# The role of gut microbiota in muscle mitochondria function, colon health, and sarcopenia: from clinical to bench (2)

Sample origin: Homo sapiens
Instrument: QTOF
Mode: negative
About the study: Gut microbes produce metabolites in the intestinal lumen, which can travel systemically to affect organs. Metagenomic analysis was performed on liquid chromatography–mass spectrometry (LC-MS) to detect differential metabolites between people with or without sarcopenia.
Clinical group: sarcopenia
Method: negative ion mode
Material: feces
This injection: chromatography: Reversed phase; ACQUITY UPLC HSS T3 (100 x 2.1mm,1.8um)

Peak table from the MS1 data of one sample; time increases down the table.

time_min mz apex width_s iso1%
0.91 347.944 5.1e2 4 -
0.91 208.931 4.0e2 3 -
0.91 245.896 3.9e2 5 -
0.91 352.917 3.6e2 3 -
0.92 291.988 1.1e3 10 -
0.92 119.947 5.7e2 7 -
0.92 195.933 4.7e2 6 -
0.92 184.886 4.5e2 5 -
0.92 247.014 3.8e2 3 -
0.92 981.015 3.5e2 18 -
0.92 147.946 2.9e2 2 -
0.93 178.951 9.0e2 6 -
0.93 121.923 4.5e2 6 -
0.93 378.918 3.0e2 6 -
0.93 244.166 2.8e2 3 -
0.94 165.913 9.6e2 12 -
0.94 122.025 8.6e2 5 -
0.94 116.053 3.8e2 2 -
0.94 80.966 2.9e2 6 -
0.94 78.035 8.0e2 5 -
0.94 243.899 5.1e2 6 -
0.94 232.975 4.2e2 10 -
0.94 383.119 3.9e2 5 -
0.95 225.931 6.8e2 12 -
0.95 160.044 5.1e2 5 -
0.96 219.852 7.1e2 3 -
0.96 201.888 5.3e2 7 -
0.96 267.074 4.1e2 11 -
0.97 227.115 1.0e3 4 -
0.97 162.840 1.0e3 3 -
0.97 127.871 4.8e2 2 -
0.97 209.949 4.6e2 3 -
0.97 222.992 2.8e2 2 -
0.98 172.062 5.6e2 7 -
0.98 122.894 3.0e2 2 -
1.00 269.914 4.7e2 4 -
1.00 95.062 4.0e2 2 -
1.01 147.067 5.1e2 2 -
1.01 221.025 4.0e2 10 -
1.01 103.977 3.9e2 7 -
1.02 167.909 4.7e2 12 -
1.02 179.015 4.7e2 8 -
1.02 393.892 3.4e2 15 -
1.02 207.969 3.4e2 8 -
1.02 147.946 3.0e2 3 -
1.02 323.098 3.0e2 3 -
1.04 140.083 4.1e2 6 -
1.06 184.071 6.3e2 5 -
1.07 203.886 3.3e2 3 -
1.08 93.047 8.5e2 2 -
1.08 132.031 3.8e2 12 -
1.09 137.036 7.6e2 3 -
1.09 170.884 4.1e2 4 -
1.09 259.816 3.9e2 2 -
1.09 78.960 9.7e2 53 -
1.09 201.802 9.0e2 2 -
1.09 179.842 7.9e2 2 -
1.09 223.848 7.9e2 2 -
1.09 177.845 7.7e2 2 -
1.09 230.114 7.2e2 3 -
1.10 209.950 8.6e2 2 -
1.10 122.895 4.6e2 3 -
1.10 267.146 3.7e2 4 -
1.10 378.917 3.6e2 9 -
1.11 459.171 7.9e2 3 -
1.12 258.145 8.1e2 2 -
1.12 244.129 7.5e2 3 -
1.12 289.139 7.3e2 2 -
1.12 167.021 6.9e2 2 -
1.12 304.151 6.5e2 3 -
1.12 305.086 5.2e2 3 -
1.12 215.104 5.2e2 3 -
1.12 201.124 5.2e2 2 -
1.12 139.007 3.2e2 4 -
1.13 350.119 1.2e3 2 -
1.13 323.100 1.1e3 2 -
1.13 82.954 1.0e3 3 -
1.13 92.026 9.9e2 2 -
1.13 147.030 9.4e2 4 -
1.13 144.066 9.0e2 2 -
1.13 128.036 8.8e2 3 -
1.13 183.016 8.3e2 2 -
1.13 134.047 6.2e2 2 -
1.13 243.098 5.9e2 3 -
1.13 456.172 5.6e2 2 -
1.13 214.072 5.3e2 2 -
1.13 133.015 5.2e2 17 -
1.13 101.025 5.2e2 13 -
1.13 269.124 5.1e2 2 -
1.13 341.065 5.0e2 2 -
1.13 131.035 4.9e2 2 -
1.13 284.125 4.5e2 3 -
1.13 359.122 4.2e2 2 -
1.13 163.061 4.2e2 3 -
1.13 300.118 4.1e2 2 -
1.13 102.056 4.1e2 12 -
1.13 85.030 4.0e2 8 -
1.13 346.160 3.8e2 3 -
1.13 81.954 3.6e2 3 -
1.13 129.104 3.4e2 2 -
1.14 116.054 1.1e3 2 -
1.14 163.040 8.0e2 2 -
1.14 97.960 5.6e2 46 -
1.14 142.052 5.0e2 3 -
1.14 294.084 4.2e2 3 -
1.14 287.077 3.4e2 9 -
1.14 88.989 3.2e2 2 -
1.14 155.046 9.4e2 3 -
1.14 281.037 8.8e2 2 -
1.14 374.155 6.5e2 2 -
1.14 200.056 5.7e2 5 -
1.16 130.943 4.5e2 4 -
1.16 981.015 3.3e2 26 -
1.17 139.051 5.5e2 2 -
1.17 80.966 3.5e2 6 -
1.18 259.129 9.1e2 6 -
1.18 173.082 8.0e2 4 -
1.18 174.077 7.1e2 5 -
1.18 283.931 3.6e2 3 -
1.18 274.140 3.1e2 2 -
1.19 288.076 5.0e2 5 -
1.19 113.061 4.4e2 2 -
1.19 291.988 3.8e2 2 -
1.19 187.861 2.9e2 4 -
1.19 412.061 7.2e2 3 -
1.19 157.014 5.9e2 3 -
1.19 123.902 5.2e2 4 -
1.19 186.077 4.4e2 2 -
1.19 212.091 4.3e2 5 -
1.20 175.025 1.1e3 4 -
1.20 220.991 7.7e2 3 -
1.20 222.991 6.0e2 7 -
1.20 283.164 5.0e2 2 -
1.20 215.064 5.0e2 4 -
1.20 250.036 4.9e2 5 -
1.20 290.929 4.4e2 3 -
1.21 198.041 5.9e2 4 -
1.21 292.926 4.3e2 4 -
1.22 231.099 6.0e2 5 -
1.22 116.018 4.2e2 4 -
1.22 151.887 3.1e2 9 -
1.23 221.987 5.8e2 4 -
1.23 256.958 4.6e2 3 -
1.24 285.880 9.7e2 3 -
1.24 240.993 9.5e2 4 -
1.24 164.058 6.8e2 4 -
1.24 206.021 6.3e2 6 -
1.24 238.072 6.1e2 5 -
1.24 241.082 5.7e2 4 -
1.24 265.078 5.5e2 2 -
1.24 296.008 5.0e2 2 -
1.24 120.038 4.6e2 3 -
1.24 249.904 3.8e2 2 -
1.24 272.928 3.1e2 2 -
1.24 163.061 2.8e2 3 -
1.25 279.857 5.5e2 4 -
1.25 271.924 5.1e2 3 -
1.25 194.083 3.7e2 3 -
1.25 175.971 3.0e2 2 -
1.26 94.030 9.4e2 4 -
1.26 241.884 8.1e2 3 -
1.26 99.009 6.4e2 7 -
1.26 277.860 6.1e2 3 -
1.26 210.940 5.2e2 3 -
1.26 243.882 3.8e2 3 -
1.26 251.987 3.6e2 3 -
1.27 157.863 5.1e2 8 -
1.27 259.816 4.0e2 17 -
1.27 215.140 3.2e2 2 -
1.29 303.049 7.8e2 4 -
1.29 330.069 6.7e2 4 -
1.29 391.937 5.7e2 3 -
1.29 387.908 5.4e2 3 -
1.29 353.927 4.6e2 3 -
1.29 365.041 4.2e2 3 -
1.30 351.931 7.2e2 4 -
1.30 263.044 6.8e2 3 -
1.30 389.905 5.1e2 3 -
1.30 393.892 3.1e2 13 -
1.30 119.036 2.6e2 4 -
1.31 227.904 7.9e2 8 -
1.31 150.042 5.3e2 4 -
1.31 345.141 5.3e2 13 -
1.31 387.023 3.6e2 2 -
1.32 285.072 4.8e2 3 -
1.32 283.069 4.3e2 3 -
1.32 345.079 3.2e2 3 -
1.32 133.015 2.6e2 5 -
1.32 359.156 2.6e2 2 -
1.33 201.124 4.9e2 8 -
1.33 187.108 4.0e2 3 -
1.33 302.136 3.2e2 3 -
1.33 514.892 2.5e2 11 -
1.33 181.839 2.7e2 4 -
1.34 314.070 9.9e2 4 -
1.34 217.861 2.9e2 2 -
1.35 103.920 9.5e2 45 -
1.35 327.130 3.4e2 2 -
1.35 232.975 2.9e2 4 -
1.37 245.895 4.2e2 11 -
